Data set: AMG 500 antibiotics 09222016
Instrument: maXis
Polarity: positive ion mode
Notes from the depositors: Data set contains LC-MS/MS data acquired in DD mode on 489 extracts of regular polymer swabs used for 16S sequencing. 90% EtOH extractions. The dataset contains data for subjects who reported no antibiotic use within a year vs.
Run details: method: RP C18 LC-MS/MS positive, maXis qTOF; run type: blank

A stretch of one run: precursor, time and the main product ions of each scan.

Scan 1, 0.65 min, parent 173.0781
(173.0769,100), (169.9473,9), (150.9789,9), (149.9577,14), (144.9798,7), (143.9913,9), (136.1180,10), (126.9721,9), (118.9232,10), (109.0991,10), (103.9560,12), (102.9482,11), (85.0657,7), (84.9605,20)

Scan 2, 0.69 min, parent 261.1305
(261.1289,100), (259.1199,12), (248.8741,7), (243.1539,6), (222.0030,7), (218.8654,5), (211.0276,6), (203.9350,2), (200.0079,8), (120.0801,7)

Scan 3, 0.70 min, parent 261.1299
(261.1334,100), (259.2208,8), (237.9001,8), (220.0180,8), (215.9359,7), (200.1916,5), (196.9212,7), (85.0898,9), (84.9587,10)

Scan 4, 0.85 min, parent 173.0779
(173.0755,100), (169.9622,8), (155.1040,9), (153.9507,7), (150.0148,13), (149.9407,16), (148.9742,15), (140.9500,9), (130.9693,7), (125.9921,10), (125.9615,9), (109.0985,10), (87.0410,7), (84.9603,7)

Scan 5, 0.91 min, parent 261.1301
(261.1284,100), (249.9527,12), (236.8683,7), (231.2525,9), (200.0063,6), (194.9491,8), (181.9484,5)

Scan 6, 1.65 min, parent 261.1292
(261.1320,100), (254.9565,18), (218.8881,9), (206.9901,13), (155.9718,10), (152.9249,5), (113.9655,8)

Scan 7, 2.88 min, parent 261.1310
(261.1310,100), (259.1172,14), (254.9571,5), (237.0686,3), (189.0109,5), (172.9375,6), (162.0978,4), (81.0705,3)

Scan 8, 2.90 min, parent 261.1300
(261.1313,100), (259.1017,4), (239.0468,6), (238.0383,5), (210.0480,6), (199.1725,6), (146.9029,3), (119.0133,5)

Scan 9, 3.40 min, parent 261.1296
(261.1299,100), (259.1145,11), (251.8730,7), (236.8768,9), (145.0893,9), (144.0586,8)

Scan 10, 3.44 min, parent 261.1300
(261.1283,100), (259.1129,17), (247.9340,3), (185.8854,5), (162.9866,2), (154.9811,7), (152.1365,3), (123.1136,6), (82.0716,6)

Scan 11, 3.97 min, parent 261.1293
(261.1324,100), (259.1142,16), (241.2710,7), (137.1289,4)

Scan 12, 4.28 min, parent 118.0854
(118.0863,100), (76.9335,10)

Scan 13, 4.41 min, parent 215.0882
(215.0873,100), (210.9221,19), (204.9263,12), (192.9658,8)

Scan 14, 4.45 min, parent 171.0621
(171.0593,100), (88.0132,10)

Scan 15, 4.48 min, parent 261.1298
(261.1322,100), (259.1122,14), (255.8898,5), (254.8830,7), (157.0601,9), (93.0690,6)

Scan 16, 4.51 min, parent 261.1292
(261.1281,100), (227.8938,4), (162.9681,5)

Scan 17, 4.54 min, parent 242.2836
(242.2821,100), (226.9080,10), (200.9884,9), (156.9912,11), (97.1003,13), (85.1030,13)

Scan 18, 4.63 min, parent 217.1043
(217.1017,100), (210.9273,10), (193.9072,10)

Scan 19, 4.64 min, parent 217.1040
(217.1045,100), (200.9264,8), (182.9745,5), (163.0135,8), (95.0839,13)

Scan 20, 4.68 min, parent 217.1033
(217.1041,100), (192.9107,4), (138.0195,10)

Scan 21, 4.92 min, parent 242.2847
(242.2838,100), (188.6264,13)

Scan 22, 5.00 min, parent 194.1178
(194.1154,100), (177.1139,25), (176.1151,13), (175.0854,20), (170.9726,9), (154.1205,12), (135.0401,25), (133.0866,10), (89.0612,20)

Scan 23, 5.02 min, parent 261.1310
(261.1319,100), (259.1136,16), (247.9689,10), (246.9203,7), (233.1103,5), (231.9076,5), (215.1131,5), (203.9801,5), (193.8739,7), (118.9619,8), (100.0651,6)

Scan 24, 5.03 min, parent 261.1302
(261.1295,100), (259.1127,13), (161.1384,6)

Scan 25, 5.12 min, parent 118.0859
(118.0851,100), (110.9583,13)

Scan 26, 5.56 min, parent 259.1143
(259.1165,100), (257.1712,11), (230.2481,6), (210.8909,6), (98.0978,11)

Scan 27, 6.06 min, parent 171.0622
(171.0598,100), (152.1011,12), (128.0643,7), (100.0829,15)

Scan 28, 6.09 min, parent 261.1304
(261.1299,100), (259.2412,7), (259.1154,21), (259.0846,7), (231.8996,14)

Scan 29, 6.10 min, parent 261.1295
(261.1291,100), (259.1162,9), (191.0929,7), (80.9500,6)

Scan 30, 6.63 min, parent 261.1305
(261.1266,100), (259.1129,20), (231.1087,5), (144.1034,6)

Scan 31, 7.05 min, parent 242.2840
(242.2819,100), (236.8815,6), (85.1009,13), (84.0783,10)

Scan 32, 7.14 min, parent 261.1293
(259.1193,100), (166.0633,63)

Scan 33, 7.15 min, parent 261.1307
(261.1286,100), (259.1223,5), (200.1689,5), (184.1670,5)

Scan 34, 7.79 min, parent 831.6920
(355.3197,1), (327.2883,1), (313.3017,2), (312.2977,17), (311.2941,94), (285.2705,3), (284.2662,18), (283.2631,100)

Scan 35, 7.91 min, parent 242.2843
(242.4247,4), (242.2823,100), (242.2503,27)

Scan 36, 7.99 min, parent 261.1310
(261.1348,100), (259.1194,14), (233.1664,7), (202.1066,7)

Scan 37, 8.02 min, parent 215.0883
(215.0880,100), (158.0311,6), (137.9676,6), (109.0991,7)

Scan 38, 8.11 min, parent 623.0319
(623.0273,92), (558.0161,32), (540.0066,100), (475.9899,48), (455.9852,33), (393.9712,41), (351.9599,32), (331.9527,35), (311.9509,29), (289.9435,35), (245.9360,88), (243.9377,26), (228.9108,28), (182.9671,45)

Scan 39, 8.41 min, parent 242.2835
(242.2819,100), (199.1952,13), (125.1007,11), (85.1013,10)

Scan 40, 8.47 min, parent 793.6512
(793.6541,100), (790.7228,1), (605.5544,1), (314.2996,1), (313.3006,6), (312.2973,15), (311.2914,10), (285.2680,7), (284.2654,11), (283.2635,15), (175.1310,2), (117.0906,3), (109.0975,1), (89.0608,1)

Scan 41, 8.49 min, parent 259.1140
(259.1123,100), (257.2655,11), (242.0971,8), (230.2495,11), (213.2268,10), (97.1032,8)

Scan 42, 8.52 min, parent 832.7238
(832.7234,100), (317.7520,4), (316.9337,3), (312.3047,5), (311.2924,30), (284.2728,9), (283.2630,11), (264.8585,3), (262.1909,3), (225.9217,3), (175.1297,5), (117.0912,9), (115.0762,6), (108.0865,3)

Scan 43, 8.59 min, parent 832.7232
(832.7250,100), (830.7194,11), (829.0490,3), (812.7924,3), (312.2992,9), (311.2946,27), (309.2791,12), (284.2601,6), (283.2621,15), (253.1770,3), (195.8060,3), (166.1262,3), (137.1040,3), (115.0740,4)

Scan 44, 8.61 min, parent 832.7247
(832.7255,100), (830.7150,5), (808.0049,2), (312.2940,5), (311.2936,30), (309.2761,4), (291.2234,3), (283.2594,16), (233.1732,4), (185.1365,2), (175.1318,4), (108.0855,4), (87.0476,3), (83.0862,2)

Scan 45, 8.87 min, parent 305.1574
(305.1552,100), (303.1375,81), (167.1014,15)

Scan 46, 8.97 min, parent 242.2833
(242.2830,100), (113.0543,14)

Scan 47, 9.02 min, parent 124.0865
(124.0858,100), (123.0909,17)

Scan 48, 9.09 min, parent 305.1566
(305.1550,100), (303.1417,79), (121.1004,12)

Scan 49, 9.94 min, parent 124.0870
(124.0842,100), (123.0936,18), (123.0782,10)

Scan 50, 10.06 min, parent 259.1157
(259.1145,100), (231.1494,9), (219.1189,8), (195.1177,8)

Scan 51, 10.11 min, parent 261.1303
(261.1324,100), (244.1494,13), (226.2483,12), (173.0912,12), (164.9166,8), (138.1035,24), (136.0678,8)

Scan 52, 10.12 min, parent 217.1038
(217.1046,100), (198.1871,9), (174.1048,12), (163.0990,8), (134.0557,10), (100.0769,9), (82.9459,9)

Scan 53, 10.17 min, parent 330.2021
(326.9063,12), (313.8440,13), (307.2148,8), (230.8896,11), (224.8750,8), (218.8674,8), (208.1260,19), (207.1211,100), (204.8867,9), (165.1142,27), (161.0669,9), (124.0859,36), (85.0951,8), (83.0624,38)

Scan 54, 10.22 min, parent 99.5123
(98.0051,16), (97.1226,10), (97.0094,100), (96.0101,10), (93.9560,6), (89.9478,12), (89.0056,8), (88.0053,32)

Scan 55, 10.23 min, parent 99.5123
(98.0081,11), (97.0579,1), (97.0307,2), (97.0092,100), (96.0095,13), (90.9473,1), (89.9501,1), (89.0036,2), (88.1005,2), (88.0047,19), (87.0039,7), (78.9991,4)

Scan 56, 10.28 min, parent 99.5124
(98.0065,9), (97.0920,1), (97.0095,100), (96.0094,53), (93.0189,1), (90.9485,2), (88.0039,20), (87.0294,1), (87.0046,48), (78.9987,3), (77.9988,2), (74.9366,1)

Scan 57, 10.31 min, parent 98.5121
(97.0099,14), (96.0092,100), (95.0106,8), (88.0245,5), (87.0038,83), (86.0082,6), (77.9995,2)

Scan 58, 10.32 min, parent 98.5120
(97.0094,11), (96.0091,100), (95.0333,7), (95.0118,11), (88.9561,7), (88.0055,8), (87.0044,33), (77.9994,4)

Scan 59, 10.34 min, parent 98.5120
(97.0100,18), (96.0095,71), (95.0100,22), (90.9455,32), (87.9984,7), (87.0047,100), (86.0061,19), (77.9993,15)

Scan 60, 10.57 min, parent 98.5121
(96.0592,4), (96.0098,70), (95.0131,26), (90.8645,16), (87.0039,100), (86.9492,5)

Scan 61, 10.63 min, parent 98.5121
(97.0086,3), (96.0919,2), (96.0421,2), (96.0096,100), (95.9008,3), (95.1027,5), (95.0594,1), (95.0336,3), (95.0119,11), (88.0655,1), (87.0661,2), (87.0544,1), (87.0040,45)

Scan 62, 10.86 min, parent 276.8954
(275.1061,23), (253.8762,56), (231.9306,100), (213.9236,54), (213.8871,31), (211.9228,27), (203.9380,58), (201.9260,31), (198.8935,54), (195.9154,24), (186.9321,41), (183.9104,27), (169.9334,32), (165.9243,22)

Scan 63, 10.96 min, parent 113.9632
(113.9634,92), (108.9530,5), (100.9408,20), (99.0063,9), (92.9525,4), (90.9476,100)

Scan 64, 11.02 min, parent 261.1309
(261.1313,100), (257.8592,7), (254.8932,11), (249.9161,12), (232.9105,14), (217.0690,8), (214.9264,7), (203.9232,10), (201.8880,11), (186.9348,10), (181.9482,11), (163.9068,4), (150.9696,13), (112.9659,6)

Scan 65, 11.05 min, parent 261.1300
(261.1321,100), (252.9155,13), (251.0375,11), (244.0157,20), (241.8647,12), (241.1523,8), (214.9220,16), (214.8840,9), (198.8836,14), (167.9880,18), (167.0355,16), (152.9551,18), (144.9153,8), (96.0874,7)

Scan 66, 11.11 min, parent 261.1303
(261.1294,100), (259.0917,7), (249.9196,10), (245.0931,10), (236.8795,11), (235.8680,5), (227.7809,4), (226.8802,8), (226.8153,12), (190.8717,11), (175.8892,13), (162.9220,12), (109.0654,8)

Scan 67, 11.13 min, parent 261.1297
(261.1294,100), (259.1298,10), (236.8762,9), (233.9907,7), (233.0013,8), (225.0250,8), (220.2508,8), (220.0872,8), (178.8735,6)

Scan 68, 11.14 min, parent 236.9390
(231.9324,13), (214.9228,14), (213.9286,100), (211.9404,22), (203.9395,35), (201.9223,32), (186.9341,22), (171.9266,15), (168.9636,19), (163.0413,12), (161.9647,16), (113.9628,12), (101.9950,12), (81.0713,12)

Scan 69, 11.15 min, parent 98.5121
(97.0110,9), (96.0712,3), (96.0098,72), (95.0115,25), (90.9471,14), (87.1173,5), (87.0039,100), (86.9722,10), (86.0087,22)

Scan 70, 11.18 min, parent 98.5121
(96.1053,3), (96.0659,3), (96.0094,100), (91.8866,8), (90.9484,5), (87.1056,4), (87.0039,72), (77.9983,21)

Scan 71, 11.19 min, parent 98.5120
(96.0090,93), (95.0113,16), (88.9059,17), (87.0041,100)

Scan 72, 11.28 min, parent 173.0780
(173.0757,100), (152.0264,11), (149.9818,15), (149.9391,100), (149.0898,4), (148.9723,14), (131.9266,7), (127.9726,10), (108.9105,5), (107.9505,11), (92.8985,9), (90.9436,12), (90.9016,7), (89.9406,11)

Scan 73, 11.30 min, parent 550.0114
(528.0189,51), (527.5111,43), (526.9974,92), (520.5966,29), (485.1552,31), (470.9952,68), (414.9786,34), (249.9236,28), (247.9306,61), (151.9816,59), (133.9679,100), (131.9732,39), (115.9604,53), (74.9362,29)

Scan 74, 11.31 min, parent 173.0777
(173.0767,100), (169.9451,7), (167.9509,20), (150.0131,10), (149.9364,42), (148.9740,39), (142.9625,13), (131.9263,24), (113.9605,12), (112.9603,10), (110.9827,16), (90.9021,26), (87.0424,30), (83.9274,8)

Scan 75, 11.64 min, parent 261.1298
(261.1285,100), (259.1132,6), (244.1726,5), (199.1718,4), (183.1346,4), (173.1286,5), (83.0492,4)

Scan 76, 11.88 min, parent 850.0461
(850.0511,13), (809.9984,6), (809.0309,7), (808.0037,100), (675.9787,7), (349.2666,5), (348.9707,6), (266.9261,5), (245.9401,7), (233.1719,7), (183.9510,10), (175.1340,8), (146.1122,4), (117.0901,11)

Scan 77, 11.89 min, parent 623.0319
(623.0312,100), (540.0032,51), (477.9879,20), (455.9923,35), (393.9702,24), (351.9597,26), (331.9502,28), (290.9287,21), (285.9523,28), (246.9210,36), (245.9361,75), (243.9419,50), (232.9179,22), (125.9904,19)

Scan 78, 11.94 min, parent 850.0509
(850.0549,15), (809.9975,4), (809.0095,15), (808.0027,100), (675.9889,10), (502.1060,3), (340.9219,3), (339.9446,3), (246.9200,5), (245.9359,6), (230.9272,6), (212.9163,4), (175.9875,5), (117.0920,3)

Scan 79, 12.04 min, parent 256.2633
(256.2606,100), (239.1428,9), (211.1666,13), (175.1477,14), (127.1148,21), (121.0190,21), (97.1007,18)

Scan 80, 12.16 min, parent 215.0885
(215.0870,100), (213.2193,5), (213.0724,5), (157.0618,8), (83.0848,7)

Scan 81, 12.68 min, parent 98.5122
(96.0094,100), (89.0017,10), (87.0024,36), (86.0071,28)

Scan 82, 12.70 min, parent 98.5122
(97.0094,21), (96.0092,100), (95.0117,44), (87.0045,68)

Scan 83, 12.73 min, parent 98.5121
(97.0090,50), (96.0106,64), (95.0105,8), (90.9459,7), (88.9546,7), (87.0035,100), (86.0096,11), (78.0020,11)

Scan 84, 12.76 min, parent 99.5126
(97.0384,3), (97.0101,27), (96.0095,100), (89.0030,7), (88.0061,14), (87.0048,78)

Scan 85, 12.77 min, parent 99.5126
(98.0087,7), (97.0088,100), (96.1156,9), (96.0089,66), (93.9546,4), (88.0054,11), (87.0052,79), (84.9514,12)

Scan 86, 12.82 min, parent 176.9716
(176.9733,100), (171.9434,32), (169.9729,13), (168.9273,14), (162.9761,27), (158.9624,21), (154.9826,17), (153.9562,35), (153.9370,73), (141.9938,13), (128.9452,23), (114.9690,32), (97.9679,13), (90.9458,13)

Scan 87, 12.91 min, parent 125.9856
(116.9703,6), (115.9650,7), (102.9706,12), (102.9457,10), (84.9597,100)
